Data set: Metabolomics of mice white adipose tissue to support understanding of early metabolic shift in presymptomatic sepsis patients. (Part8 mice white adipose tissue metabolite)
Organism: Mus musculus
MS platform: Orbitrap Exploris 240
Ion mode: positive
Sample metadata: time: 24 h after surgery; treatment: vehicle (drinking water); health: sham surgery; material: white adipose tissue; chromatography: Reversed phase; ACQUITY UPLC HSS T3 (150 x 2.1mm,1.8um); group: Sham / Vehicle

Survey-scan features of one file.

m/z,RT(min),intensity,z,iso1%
264.101,2.13,1.0e5,-,-
73.969,2.14,3.0e5,-,-
161.131,2.15,1.2e5,-,-
230.113,2.15,8.7e4,-,-
189.123,2.17,9.7e4,-,-
96.044,2.17,8.9e4,-,-
219.134,2.20,5.5e5,1,12
112.050,2.21,3.0e5,1,9
112.051,2.23,6.1e5,1,5
141.959,2.23,1.9e5,-,-
308.064,2.23,1.7e5,1,9
159.969,2.23,8.7e4,-,-
185.185,2.25,9.8e4,-,-
235.640,2.26,1.0e5,2,21
88.076,2.27,2.4e5,-,-
158.118,2.28,5.0e5,1,9
186.112,2.28,1.0e5,-,-
104.053,2.33,7.2e5,1,4
249.983,2.33,1.3e5,-,-
102.055,2.33,9.7e4,-,-
462.825,2.39,1.1e5,1,16
484.828,2.39,9.2e4,1,22
274.187,2.41,3.3e5,1,11
118.086,2.42,9.0e5,-,-
73.969,2.44,2.9e5,-,-
115.963,2.44,1.1e5,-,-
179.048,2.47,6.6e5,1,4
362.010,2.47,4.5e5,1,14
260.197,2.47,3.3e5,1,11
161.092,2.47,2.8e5,1,8
233.059,2.47,1.2e5,-,-
330.073,2.48,2.5e5,-,-
461.935,2.48,1.2e5,1,23
192.159,2.50,9.0e4,-,-
219.098,2.53,1.0e5,-,-
200.103,2.59,9.3e4,-,-
218.114,2.61,8.7e4,-,-
116.071,2.67,2.7e5,1,6
86.096,2.67,2.4e5,-,-
118.086,2.72,9.1e5,-,-
260.197,2.72,4.5e5,1,13
229.155,2.73,1.5e5,1,13
135.969,2.77,4.5e5,-,-
269.161,2.77,1.8e5,1,13
146.092,2.82,1.5e5,-,-
187.058,2.84,2.9e5,1,9
133.050,2.84,2.6e5,-,-
150.076,2.84,1.9e5,-,-
115.039,2.84,8.7e4,-,-
192.159,2.92,1.7e5,1,10
215.648,2.93,1.2e5,2,22
247.129,3.03,4.5e5,1,12
118.086,3.06,9.0e5,-,-
189.123,3.08,8.0e5,1,8
72.081,3.08,1.5e5,-,-
118.086,3.09,8.9e5,-,-
204.087,3.09,1.2e5,-,-
212.113,3.16,1.3e5,-,-
163.060,3.16,1.0e5,-,-
281.899,3.16,9.0e4,-,-
306.159,3.25,1.4e5,1,12
118.086,3.27,8.8e5,-,-
191.103,3.28,1.0e5,-,-
487.178,3.32,3.7e5,1,21
139.050,3.32,1.8e5,-,-
278.117,3.32,1.4e5,-,-
266.075,3.33,1.2e5,1,9
251.106,3.36,1.5e5,1,11
462.825,3.40,1.3e5,-,-
89.964,3.45,8.5e5,-,-
484.828,3.46,1.2e5,1,17
246.145,3.48,1.4e5,1,9
152.057,3.52,4.2e5,1,7
118.086,3.54,9.3e5,-,-
175.108,3.54,2.2e5,1,7
107.070,3.56,3.4e5,1,5
89.060,3.56,2.1e5,-,-
136.062,3.67,4.1e5,1,5
257.247,3.67,1.6e5,-,-
264.873,3.70,3.4e5,-,-
263.889,3.70,2.8e5,-,-
79.956,3.70,1.3e5,-,-
282.883,3.71,1.4e5,-,-
134.961,3.71,9.1e4,-,-
176.972,3.72,2.3e5,-,-
186.058,3.74,2.8e5,1,8
246.145,3.77,2.8e5,1,10
87.044,3.77,9.1e4,-,-
99.080,3.84,1.9e5,1,7
232.027,3.84,1.5e5,1,9
69.070,3.84,9.6e4,-,-
348.070,3.85,2.4e5,1,11
118.086,3.86,8.6e5,-,-
218.139,3.89,3.4e5,1,11
118.086,3.96,9.5e5,-,-
375.235,3.97,5.9e5,1,15
95.153,3.97,9.9e4,-,-
73.969,4.00,3.3e5,-,-
242.089,4.02,6.8e5,1,8
477.391,4.02,2.9e5,1,50
